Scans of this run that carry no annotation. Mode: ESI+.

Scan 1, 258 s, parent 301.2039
145.0753 | 1000
119.0567 | 834
107.0549 | 821
105.0390 | 811
133.0740 | 811
157.0767 | 776
121.0726 | 704
159.0928 | 685
175.0891 | 662
131.0583 | 648
149.0708 | 637
163.0878 | 628
171.0947 | 557
143.0595 | 547
173.1104 | 506
183.0958 | 501
147.0917 | 499
93.0373 | 465
135.0897 | 437
185.1111 | 429
169.0780 | 419
161.0724 | 417
91.0211 | 413
81.0351 | 393
95.0531 | 379
135.0535 | 379
197.1122 | 365
199.1286 | 361

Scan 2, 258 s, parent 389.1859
389.1856 | 1000
387.2048 | 819
341.1623 | 333
355.1777 | 171
119.0554 | 126
131.0571 | 113
169.0792 | 107
133.0748 | 99
283.1525 | 92
342.1664 | 87
327.1814 | 78
217.1032 | 73
171.0932 | 71
135.0902 | 68
179.0490 | 68
371.1760 | 68
175.0909 | 67
105.0392 | 66
159.0965 | 66
173.1124 | 65
121.0369 | 64
121.0729 | 63
175.0521 | 63
187.0925 | 62
145.0749 | 61
183.0952 | 61
159.0556 | 60
132.0618 | 60

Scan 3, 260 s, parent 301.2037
105.0386 | 1000
119.0564 | 980
133.0740 | 879
145.0753 | 878
157.0766 | 836
175.0891 | 826
107.0551 | 815
159.0925 | 802
171.0940 | 677
121.0728 | 656
147.0917 | 650
131.0578 | 646
173.1092 | 604
143.0592 | 556
149.0703 | 549
135.0901 | 470
93.0367 | 451
169.0779 | 451
161.0723 | 450
227.1612 | 448
183.0949 | 431
197.1119 | 421
185.1109 | 418
91.0207 | 401
163.0874 | 361
135.0539 | 348
95.0526 | 347
199.1288 | 330

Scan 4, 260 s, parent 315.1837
119.0562 | 1000
145.0751 | 975
105.0385 | 963
131.0577 | 928
157.0770 | 921
133.0740 | 910
171.0941 | 831
107.0549 | 819
183.0943 | 778
169.0782 | 733
173.1099 | 688
149.0708 | 687
159.0929 | 684
161.0724 | 670
163.0514 | 616
143.0592 | 595
121.0729 | 570
177.0677 | 550
173.0728 | 539
135.0538 | 526
197.1124 | 511
147.0913 | 484
185.1113 | 481
147.0548 | 479
175.0892 | 466
93.0373 | 462
211.1300 | 428
91.0204 | 425

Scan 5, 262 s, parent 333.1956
165.0676 | 1000
149.0708 | 924
133.0739 | 696
107.0549 | 684
131.0576 | 639
119.0565 | 613
105.0388 | 571
161.0717 | 569
145.0754 | 523
147.0553 | 510
135.0534 | 459
157.0768 | 458
121.0724 | 454
109.0338 | 449
143.0593 | 413
173.1103 | 398
93.0366 | 396
171.0940 | 388
159.0928 | 385
91.0207 | 326
81.0347 | 324
159.0568 | 297
147.0911 | 296
123.0511 | 295
95.0529 | 293
95.0168 | 271
183.0953 | 267
187.0900 | 263

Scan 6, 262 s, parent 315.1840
105.0389 | 1000
119.0567 | 890
133.0738 | 839
131.0583 | 813
145.0755 | 812
159.0924 | 781
157.0772 | 780
143.0600 | 733
107.0549 | 723
171.0942 | 680
169.0787 | 666
183.0951 | 660
173.1102 | 632
161.0728 | 623
201.1074 | 623
93.0365 | 575
197.1124 | 552
135.0533 | 549
147.0544 | 500
173.0737 | 492
211.1290 | 458
163.0524 | 452
147.0913 | 434
155.0614 | 412
91.0213 | 400
177.0692 | 393
185.1118 | 389
121.0722 | 384

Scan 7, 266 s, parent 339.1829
339.1834 | 1000
159.0932 | 234
107.0546 | 186
133.0739 | 146
145.0738 | 143
93.0357 | 131
121.0726 | 129
105.0390 | 124
149.0709 | 88
173.1109 | 84
131.0578 | 83
119.0570 | 81
187.1267 | 81
95.0529 | 78
175.0904 | 74
81.0356 | 73
171.0933 | 71
161.0723 | 65
147.0899 | 64
161.1081 | 62
123.0517 | 61
143.0607 | 60
123.0907 | 58
151.0875 | 52
121.0349 | 51
149.1083 | 50
199.1269 | 48
159.0576 | 48

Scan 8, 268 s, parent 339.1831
339.1833 | 1000
163.0508 | 243
145.0752 | 241
149.0688 | 200
95.0526 | 188
121.0725 | 176
119.0552 | 158
105.0387 | 149
157.0767 | 140
159.0935 | 134
107.0552 | 132
97.0323 | 121
109.0340 | 120
213.1421 | 102
173.0740 | 100
145.0380 | 94
160.0984 | 93
161.1082 | 89
133.0747 | 86
337.1720 | 86
201.1102 | 85
147.0908 | 83
131.0573 | 80
199.1241 | 79
163.0864 | 77
142.0526 | 75
169.0775 | 74
168.0714 | 74

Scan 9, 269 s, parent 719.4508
371.2112 | 1000
401.2228 | 295
372.2138 | 244
403.2388 | 224
369.1949 | 100
399.2065 | 94
400.2107 | 86
401.1605 | 74
402.2272 | 74
403.2033 | 70
373.2226 | 69
404.2411 | 66
391.1709 | 61
373.1608 | 60
385.2263 | 60
387.2058 | 59
419.1682 | 57
339.1838 | 55
389.2207 | 53
370.2003 | 47
355.1765 | 42
405.2172 | 38
355.1525 | 33
405.1849 | 30
357.1975 | 30
343.1798 | 29
341.1978 | 29
343.2139 | 23

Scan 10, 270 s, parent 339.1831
339.1827 | 1000
133.0730 | 53
105.0385 | 50
337.1658 | 47
131.0572 | 46
107.0562 | 44
135.0543 | 43
145.0754 | 42
119.0575 | 36
159.0939 | 35
121.0722 | 31
147.0893 | 28
147.0548 | 27
91.0200 | 27
109.0706 | 24
173.1118 | 24
137.0701 | 22
171.0928 | 21
173.0712 | 21
144.0627 | 21
225.1094 | 21
187.1255 | 20
185.1100 | 20
329.1679 | 20
337.1362 | 19
311.1526 | 19
143.0601 | 18
175.0899 | 18

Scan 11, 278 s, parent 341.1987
341.1985 | 1000
339.1833 | 161
107.0551 | 57
159.0931 | 56
145.0751 | 54
297.2068 | 53
119.0556 | 48
131.0577 | 46
147.0904 | 41
171.0950 | 38
143.0612 | 36
133.0743 | 32
105.0392 | 32
121.0718 | 29
81.0349 | 28
95.0536 | 27
149.0695 | 25
117.0401 | 24
135.0885 | 22
183.0941 | 21
91.0196 | 21
331.1863 | 20
197.1131 | 20
227.1649 | 19
109.0341 | 19
199.1286 | 19
225.1473 | 18
161.0715 | 17

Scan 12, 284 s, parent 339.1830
339.1829 | 1000
119.0564 | 95
145.0766 | 95
161.0717 | 85
159.0924 | 80
149.0706 | 79
337.2276 | 79
105.0391 | 76
283.1924 | 65
175.0906 | 65
121.0727 | 59
133.0732 | 58
109.0342 | 56
173.0741 | 53
185.1113 | 53
93.0366 | 52
197.1135 | 49
159.0574 | 48
173.1112 | 48
300.2181 | 47
107.0551 | 44
135.0538 | 43
135.0893 | 42
131.0579 | 42
175.1237 | 42
147.0550 | 40
187.1270 | 40
157.0766 | 39

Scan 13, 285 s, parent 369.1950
369.1949 | 1000
105.0380 | 24
119.0557 | 21
145.0744 | 21
93.0371 | 17
143.0593 | 15
173.1098 | 15
149.0707 | 14
133.0720 | 14
135.0553 | 14
151.0879 | 14
157.0774 | 13
131.0573 | 13
147.0558 | 12
341.1614 | 12
165.0677 | 12
185.1128 | 11
79.0190 | 11
135.0907 | 10
367.1801 | 10
121.0711 | 9
91.0198 | 9
171.0934 | 9
197.1152 | 9
107.0554 | 9
161.0704 | 9
159.0561 | 9
158.0838 | 9

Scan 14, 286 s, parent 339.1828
339.1828 | 1000
131.0576 | 35
119.0556 | 28
147.0919 | 28
161.0762 | 23
145.0787 | 21
171.0936 | 20
107.0552 | 19
157.0780 | 19
133.0741 | 19
179.1207 | 18
81.0350 | 17
159.0566 | 17
159.0893 | 16
175.0899 | 15
137.0026 | 15
183.0941 | 14
175.1261 | 14
91.0206 | 14
123.0541 | 14
143.0584 | 13
185.0765 | 12
97.0333 | 12
201.1082 | 12
123.0874 | 11
105.0363 | 11
213.1451 | 10
121.0729 | 10

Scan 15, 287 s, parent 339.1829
339.1824 | 1000
119.0558 | 47
105.0393 | 42
159.0940 | 38
171.0939 | 34
161.0707 | 28
331.1813 | 27
337.1662 | 26
143.0611 | 24
145.0758 | 24
93.0362 | 24
95.0522 | 24
131.0576 | 22
163.0896 | 21
169.0779 | 20
121.0726 | 19
173.1124 | 19
157.0771 | 18
175.0876 | 18
149.0706 | 17
117.0426 | 17
183.0943 | 16
147.0554 | 15
144.0679 | 14
107.0551 | 14
323.1861 | 14
161.1053 | 14
253.1806 | 13

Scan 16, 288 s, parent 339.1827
339.1831 | 1000
105.0387 | 19
119.0580 | 17
133.0731 | 14
241.0621 | 10
159.0906 | 9
107.0550 | 9
135.0882 | 7
207.0937 | 7
337.1641 | 7
79.0203 | 7
147.0531 | 6
225.1486 | 6
121.0731 | 6
143.0607 | 6
197.1097 | 6
97.0324 | 6
161.0735 | 6
163.0888 | 6
145.0771 | 6
91.0198 | 6
81.0365 | 5
175.0927 | 5
158.0806 | 5
157.0762 | 5
131.0562 | 5

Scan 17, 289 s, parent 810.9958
652.3895 | 1000
652.8910 | 908
653.3926 | 472
494.2833 | 384
494.7853 | 247
671.3633 | 229
373.1606 | 186
503.2888 | 165
653.8942 | 159
299.1886 | 120
495.2869 | 115
317.1998 | 114
503.7906 | 108
391.1722 | 103
672.3672 | 96
355.1495 | 86
336.1748 | 78
472.2879 | 73
281.1769 | 64
654.3920 | 57
345.1799 | 52
689.3735 | 51
591.2988 | 48
135.0898 | 44
472.7890 | 43
504.2919 | 43
677.3801 | 41
374.1644 | 38

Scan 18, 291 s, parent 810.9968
652.3896 | 1000
652.8908 | 858
495.2903 | 851
337.1824 | 538
653.3934 | 499
494.2837 | 486
495.7924 | 471
494.7856 | 341
373.1607 | 336
671.3642 | 292
473.2950 | 275
299.1888 | 274
337.6845 | 248
673.3790 | 232
317.2000 | 226
496.2955 | 223
503.2886 | 214
391.1716 | 201
473.7968 | 197
653.8959 | 194
281.1776 | 151
355.1494 | 144
672.3671 | 141
336.1750 | 137
503.7913 | 134
135.0895 | 127
504.2942 | 122
375.1757 | 117

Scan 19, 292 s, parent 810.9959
652.3890 | 1000
652.8923 | 851
495.2899 | 747
494.2837 | 666
653.3936 | 445
337.1823 | 391
494.7867 | 382
495.7917 | 374
503.2886 | 307
373.1613 | 286
671.3621 | 265
317.1984 | 238
299.1876 | 234
496.2948 | 210
391.1718 | 201
653.8962 | 188
336.1748 | 176
673.3780 | 163
473.2969 | 161
345.1804 | 140
504.2944 | 137
337.6837 | 131
497.3065 | 127
672.3655 | 125
314.1781 | 123
281.1762 | 118
473.7960 | 116
355.1485 | 115

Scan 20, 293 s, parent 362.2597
145.0752 | 1000
119.0563 | 859
107.0549 | 825
157.0772 | 822
159.0927 | 691
105.0383 | 647
131.0578 | 639
133.0740 | 620
143.0597 | 609
185.1109 | 562
147.0909 | 543
121.0726 | 540
173.1102 | 480
93.0368 | 479
169.0779 | 461
171.0940 | 447
161.1082 | 437
199.1267 | 427
175.0896 | 389
197.1109 | 371
149.0718 | 346
95.0531 | 337
183.0950 | 330
147.0558 | 318
225.1451 | 290
81.0364 | 286
163.0894 | 267
123.0520 | 258

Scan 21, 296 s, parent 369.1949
369.1950 | 1000
121.0728 | 16
107.0551 | 14
171.0938 | 13
119.0564 | 12
105.0392 | 12
131.0588 | 12
145.0746 | 12
165.0674 | 10
367.1732 | 10
123.0893 | 10
159.0936 | 10
121.0356 | 10
81.0342 | 9
157.0765 | 8
93.0372 | 8
135.0900 | 8
109.0719 | 7
161.0735 | 7
109.0350 | 7
135.0540 | 7
95.0525 | 6
151.0866 | 6
173.0770 | 6
147.0904 | 6
151.0525 | 6
117.0403 | 6
98.9490 | 5

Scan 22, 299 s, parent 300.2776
145.0755 | 1000
282.2647 | 993
105.0391 | 814
107.0546 | 735
133.0736 | 677
157.0768 | 675
119.0564 | 666
159.0928 | 665
131.0583 | 640
161.0729 | 598
121.0719 | 508
143.0594 | 503
264.2540 | 503
252.2529 | 485
93.0374 | 476
169.0780 | 466
171.0935 | 458
183.0958 | 422
173.1095 | 411
175.0890 | 402
147.0910 | 400
91.0210 | 348
197.1115 | 344
135.0902 | 336
95.0521 | 326
185.1112 | 311
149.0708 | 305
225.1473 | 296

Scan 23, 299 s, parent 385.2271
385.2267 | 1000
325.2028 | 606
383.2116 | 305
326.2054 | 89
341.1693 | 73
159.0926 | 66
133.0746 | 54
119.0566 | 53
147.0916 | 52
131.0573 | 52
145.0754 | 50
157.0774 | 47
107.0548 | 47
343.2123 | 45
135.0901 | 44
121.0721 | 44
105.0385 | 39
323.1597 | 36
171.0932 | 36
323.1895 | 34
109.0715 | 30
199.1291 | 26
187.1271 | 26
367.2166 | 25
173.1115 | 25
283.1511 | 24
149.1063 | 23
197.1122 | 23

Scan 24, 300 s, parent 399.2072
399.2072 | 1000
341.1976 | 237
339.1833 | 137
357.2303 | 119
121.0715 | 61
145.0757 | 56
383.2107 | 48
157.0775 | 45
397.1945 | 44
342.2034 | 44
337.1685 | 40
123.0532 | 37
161.0721 | 35
171.0934 | 35
397.2274 | 31
277.1615 | 31
359.1796 | 30
93.0374 | 30
147.0923 | 29
109.0709 | 29
119.0564 | 27
159.0936 | 27
173.1103 | 26
105.0388 | 26
340.1901 | 25
147.0543 | 24
338.1690 | 24
323.1936 | 23

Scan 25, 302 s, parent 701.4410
385.2273 | 1000
339.1832 | 366
386.2307 | 254
340.1865 | 85
325.2038 | 57
387.2098 | 40
383.2119 | 39
387.2268 | 36
357.1945 | 20
341.1956 | 19
326.2063 | 11

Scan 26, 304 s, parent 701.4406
385.2273 | 1000
339.1831 | 440
386.2307 | 252
387.2060 | 246
383.2113 | 183
371.2107 | 100
340.1869 | 96
325.2029 | 69
384.2145 | 41
388.2108 | 40
357.1955 | 23
389.1845 | 20
323.1860 | 19
389.2545 | 19
389.2247 | 18
372.2147 | 16
326.2070 | 13
341.1938 | 11

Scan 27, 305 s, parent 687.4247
371.2109 | 1000
372.2146 | 214
369.1946 | 129
339.1829 | 118
373.1914 | 103
385.2274 | 98
373.2207 | 86
325.2026 | 68
370.1989 | 28
340.1863 | 25
375.2415 | 22
386.2307 | 21
374.1962 | 16
326.2067 | 14
355.1789 | 14
375.2060 | 12
341.1962 | 12
347.1618 | 10

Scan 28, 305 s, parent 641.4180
325.2032 | 1000
339.1831 | 576
326.2069 | 222
340.1866 | 130
327.2168 | 66
341.1956 | 46
337.1665 | 35
357.1934 | 29
371.2077 | 14
323.1884 | 14
343.2135 | 14
328.2220 | 12
520.5081 | 11

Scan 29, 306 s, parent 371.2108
371.2102 | 1000
369.1948 | 162
203.0506 | 17
107.0551 | 16
119.0570 | 16
121.0733 | 14
169.0769 | 14
105.0382 | 13
159.0943 | 13
311.1875 | 13
149.1099 | 12
133.0728 | 11
355.1808 | 11
161.1078 | 10
129.0398 | 10
183.0956 | 9
145.0782 | 8
93.0363 | 8
171.0919 | 8
143.0615 | 7
197.1118 | 7
125.0686 | 7
357.1719 | 6
151.0214 | 6
159.0581 | 6
135.0562 | 6
91.0200 | 6
157.0768 | 6

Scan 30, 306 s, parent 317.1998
105.0387 | 1000
119.0565 | 982
145.0754 | 929
107.0549 | 784
161.0723 | 776
157.0774 | 762
133.0741 | 750
131.0579 | 735
159.0927 | 700
171.0943 | 630
93.0367 | 609
163.0517 | 579
183.0951 | 490
143.0597 | 488
175.0903 | 483
173.1101 | 472
169.0784 | 469
299.1872 | 466
135.0537 | 456
91.0210 | 453
177.0689 | 422
173.0736 | 405
135.0899 | 399
185.1107 | 395
147.0919 | 389
121.0724 | 379
149.0710 | 377
161.1088 | 362

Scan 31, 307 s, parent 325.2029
325.2026 | 1000
169.0782 | 260
171.0928 | 252
157.0777 | 243
145.0762 | 237
119.0558 | 216
131.0576 | 214
135.0912 | 202
121.0720 | 195
95.0537 | 184
161.1087 | 184
185.1112 | 181
107.0550 | 165
147.0924 | 162
173.1093 | 162
199.1285 | 161
181.0802 | 160
143.0616 | 157
197.1123 | 149
323.1871 | 147
159.0927 | 146
133.0729 | 138
159.0564 | 133
183.0935 | 130
187.1296 | 123
165.1025 | 120
105.0387 | 118
117.0419 | 115

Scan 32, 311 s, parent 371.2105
371.2103 | 1000
369.1941 | 147
107.0559 | 14
157.0753 | 14
121.0725 | 13
133.0746 | 12
159.0942 | 12
311.1829 | 12
191.0851 | 11
339.1835 | 11
105.0399 | 11
145.0744 | 8
91.0207 | 8
93.0380 | 8
185.1122 | 7
175.0883 | 7
79.0183 | 7
135.0524 | 7
231.1196 | 6
355.1773 | 6
171.0957 | 6
173.1087 | 6
197.1115 | 6
95.0523 | 6
129.0423 | 6
133.0378 | 6
147.0929 | 6
313.1654 | 6

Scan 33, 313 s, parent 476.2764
416.2528 | 1000
352.2517 | 536
417.2560 | 281
353.2562 | 154
218.1330 | 73
418.2537 | 72
476.2755 | 64
150.0638 | 48
284.1852 | 27
401.2281 | 25
136.0468 | 24
219.1395 | 22
354.2607 | 21
412.2766 | 18
419.2549 | 10

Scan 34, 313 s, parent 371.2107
371.2108 | 1000
369.1948 | 853
201.1070 | 58
159.0925 | 54
133.0750 | 52
107.0555 | 50
227.1680 | 48
173.1091 | 47
129.0429 | 46
131.0588 | 46
93.0371 | 44
339.1817 | 44
311.1852 | 44
225.1456 | 41
143.0585 | 40
119.0560 | 39
149.0694 | 38
157.0765 | 37
123.0524 | 36
135.0884 | 36
155.0612 | 35
203.0492 | 35
171.0944 | 34
145.0743 | 34
175.1260 | 33
187.0885 | 32
142.0511 | 31
188.0793 | 31

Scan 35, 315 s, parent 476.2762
416.2522 | 1000
352.2517 | 727
343.1850 | 498
361.1961 | 431
476.2766 | 330
417.2551 | 303
412.2744 | 216
218.1333 | 179
353.2551 | 173
362.1993 | 125
331.1849 | 125
344.1872 | 113
325.1734 | 110
181.0853 | 98
313.1734 | 79
413.2793 | 76
309.2040 | 74
418.2535 | 71
107.0547 | 64
150.0624 | 58
345.1646 | 55
190.0911 | 54
354.2604 | 54
307.1896 | 53
379.2085 | 50
133.0738 | 49
173.1100 | 49
324.2076 | 48

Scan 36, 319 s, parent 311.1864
311.1856 | 1000
225.1462 | 108
197.1150 | 99
183.0973 | 96
133.0739 | 80
119.0526 | 78
107.0534 | 77
185.0692 | 73
185.1093 | 72
181.0810 | 72
91.0223 | 69
161.0689 | 66
253.1827 | 60
169.0802 | 58
105.0377 | 57
121.0710 | 56
131.0588 | 56
142.0517 | 48
147.0930 | 47
195.0955 | 44
211.1283 | 44
137.1055 | 44
182.0878 | 44
223.1296 | 42
117.0405 | 41
145.0753 | 41
155.0579 | 41
171.0944 | 41

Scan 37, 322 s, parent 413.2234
413.2230 | 1000
353.1992 | 527
354.2032 | 122
133.0733 | 65
159.0929 | 39
145.0761 | 37
119.0570 | 35
157.0774 | 34
225.1454 | 28
355.2091 | 28
107.0542 | 27
105.0389 | 25
253.1806 | 25
171.0951 | 21
121.0741 | 21
173.1097 | 21
183.0964 | 20
147.0918 | 19
131.0571 | 17
95.0532 | 16
109.0700 | 16
352.3114 | 16
197.1114 | 15
161.0730 | 15
143.0577 | 14
187.1263 | 14
199.1284 | 14
271.1899 | 14

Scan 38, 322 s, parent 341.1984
341.1982 | 1000
339.1821 | 638
107.0547 | 310
145.0759 | 299
119.0574 | 253
159.0927 | 241
157.0770 | 220
171.0932 | 219
133.0741 | 214
105.0378 | 214
93.0375 | 162
149.0711 | 156
209.1143 | 154
121.0732 | 149
131.0580 | 148
95.0527 | 143
173.1105 | 129
169.0784 | 128
161.0694 | 119
199.1272 | 118
183.0938 | 112
81.0354 | 111
225.1468 | 107
160.0892 | 107
181.0834 | 99
143.0590 | 96
121.0358 | 94
135.0903 | 93

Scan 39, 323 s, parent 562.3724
562.3727 | 1000
104.0758 | 531
132.0747 | 181
105.0791 | 37
133.0781 | 14
86.0625 | 12
252.1288 | 8
72.9922 | 6
434.2337 | 6

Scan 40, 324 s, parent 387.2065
385.2260 | 1000
325.2021 | 479
264.2177 | 243
107.0547 | 219
371.1859 | 189
119.0568 | 188
327.2154 | 182
159.0928 | 160
326.2065 | 154
131.0569 | 152
355.1784 | 140
217.0652 | 130
157.0771 | 129
145.0768 | 125
121.0720 | 114
117.0406 | 106
84.9260 | 102
283.1541 | 102
133.0740 | 101
121.0369 | 97
287.1159 | 88
149.1086 | 86
345.1898 | 86
129.0416 | 85
159.0563 | 85
93.0351 | 84
105.0385 | 84
259.1105 | 82

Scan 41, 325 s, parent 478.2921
478.2920 | 1000
354.2673 | 830
403.2439 | 265
355.2710 | 213
404.2505 | 148
218.1332 | 132
146.9830 | 80
416.2524 | 46
136.0461 | 46
150.0644 | 41
405.2528 | 40
219.1391 | 40
434.2351 | 39
352.2517 | 35
286.2015 | 28
205.1233 | 26
476.2739 | 25
356.2732 | 23
204.1164 | 22
272.1837 | 20
366.1700 | 20
273.1908 | 17
334.1715 | 16
417.2556 | 16
435.2356 | 14
145.9749 | 12
418.2651 | 11
316.1140 | 9

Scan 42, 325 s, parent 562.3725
562.3723 | 1000
104.0755 | 618
132.0748 | 210
434.2331 | 57
105.0793 | 44
500.2741 | 26
133.0768 | 22
248.1215 | 17
366.1729 | 12
435.2411 | 11
86.0614 | 11
367.1737 | 10
72.9915 | 9
252.1264 | 9
107.0559 | 9
159.0903 | 8
502.2177 | 8
478.2853 | 8
247.0819 | 7

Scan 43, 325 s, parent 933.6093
478.2923 | 1000
479.2957 | 302
354.2670 | 106
480.2929 | 78
355.2711 | 35
475.2846 | 22
476.2776 | 21
481.2964 | 19
475.7828 | 14
404.2508 | 11

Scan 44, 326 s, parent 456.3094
332.2843 | 1000
168.0458 | 312
196.1494 | 243
333.2877 | 237
208.1505 | 206
264.2178 | 188
123.0887 | 173
95.0527 | 81
276.2174 | 79
81.0350 | 69
109.0711 | 60
250.2016 | 60
150.0331 | 43
137.1055 | 37
265.2208 | 36
197.1532 | 33
121.0720 | 30
209.1536 | 30
182.1320 | 28
112.0463 | 28
334.2906 | 27
194.1331 | 24
138.1010 | 22
69.0331 | 21
236.1835 | 21
147.0912 | 20
107.0546 | 18
110.0713 | 18

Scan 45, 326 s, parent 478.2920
478.2920 | 1000
354.2674 | 845
418.2682 | 385
416.2521 | 275
355.2710 | 235
403.2433 | 212
352.2512 | 202
218.1321 | 165
476.2768 | 155
414.2903 | 150
404.2509 | 139
419.2695 | 112
417.2567 | 82
146.9830 | 79
136.0468 | 77
412.2749 | 75
353.2545 | 67
415.2929 | 56
150.0636 | 56
219.1399 | 39
344.2093 | 29
405.2485 | 29
241.1411 | 23
204.1149 | 23
107.0544 | 22
284.1846 | 19
420.2694 | 19
205.1236 | 18

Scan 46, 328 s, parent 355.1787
355.1784 | 1000
298.1410 | 210
105.0393 | 55
145.0746 | 51
215.0861 | 51
121.0733 | 50
203.0474 | 47
133.0730 | 44
107.0538 | 43
119.0548 | 41
299.1469 | 41
135.0892 | 40
161.0732 | 40
353.2034 | 39
147.0921 | 39
173.0372 | 38
215.0492 | 36
163.0879 | 35
159.0558 | 34
144.0390 | 34
296.2868 | 33
129.0415 | 33
143.0619 | 33
159.0926 | 32
171.0581 | 31
283.1145 | 31
195.0950 | 30
190.0739 | 30

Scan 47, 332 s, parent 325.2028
325.2022 | 1000
180.0766 | 298
189.0825 | 177
171.0704 | 86
323.1880 | 86
107.0551 | 67
159.0924 | 58
145.0746 | 55
119.0558 | 53
121.0729 | 52
140.9957 | 51
181.0804 | 49
105.0391 | 46
91.0202 | 44
109.0705 | 43
157.0773 | 43
143.0594 | 43
93.0368 | 42
190.0873 | 42
169.0788 | 41
161.0493 | 40
114.9770 | 39
322.6955 | 39
81.0351 | 36
147.0926 | 36
171.0942 | 35
207.0501 | 33
145.0339 | 29

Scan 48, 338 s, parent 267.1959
267.1967 | 1000
211.1291 | 602
169.0783 | 512
197.1118 | 499
183.0954 | 435
157.0767 | 327
159.0926 | 308
145.0751 | 267
143.0593 | 267
225.1465 | 258
155.0611 | 246
171.0934 | 233
237.1474 | 202
185.1110 | 188
199.1280 | 165
196.1040 | 161
182.0859 | 160
119.0571 | 147
173.1100 | 146
239.1630 | 141
252.1713 | 137
156.0689 | 135
212.1352 | 134
198.1180 | 129
181.0808 | 120
131.0580 | 120
170.0842 | 120
105.0391 | 120

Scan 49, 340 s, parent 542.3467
542.3468 | 1000
418.3228 | 564
482.3237 | 558
358.2990 | 510
483.3280 | 206
419.3264 | 159
359.3030 | 138
407.2760 | 124
467.3029 | 90
408.2835 | 79
468.3069 | 74
146.9824 | 50
136.0466 | 43
484.3233 | 37
360.3115 | 37
220.1503 | 33
150.0638 | 31
206.1314 | 24
409.2818 | 23
359.1810 | 22
469.3105 | 20
341.1704 | 19
420.3288 | 17
180.0761 | 14
376.3122 | 13
347.2869 | 13
361.3151 | 11
189.0824 | 11

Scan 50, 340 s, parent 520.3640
336.3163 | 1000
337.3194 | 253
168.0463 | 146
150.0333 | 25
460.3405 | 22
338.3213 | 22
359.1821 | 11
169.0500 | 11
396.3405 | 11

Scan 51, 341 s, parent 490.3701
490.3706 | 1000
104.0759 | 611
132.0747 | 197
105.0795 | 32
86.0619 | 18
432.2475 | 15
133.0786 | 15
252.1297 | 12
72.9916 | 8
341.1675 | 8
313.2626 | 7

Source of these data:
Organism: Sarcophyton glaucum
Acquired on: maXis
Run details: material: soft coral, dried; setting: marine, 5-30 m depth; extract: dichloromethane-methanol (1:1); method: C18 reverse phase, ESI positive, maXis
Dataset: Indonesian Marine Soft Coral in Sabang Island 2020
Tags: Diterpenoid, Cembrane, Sabang Island
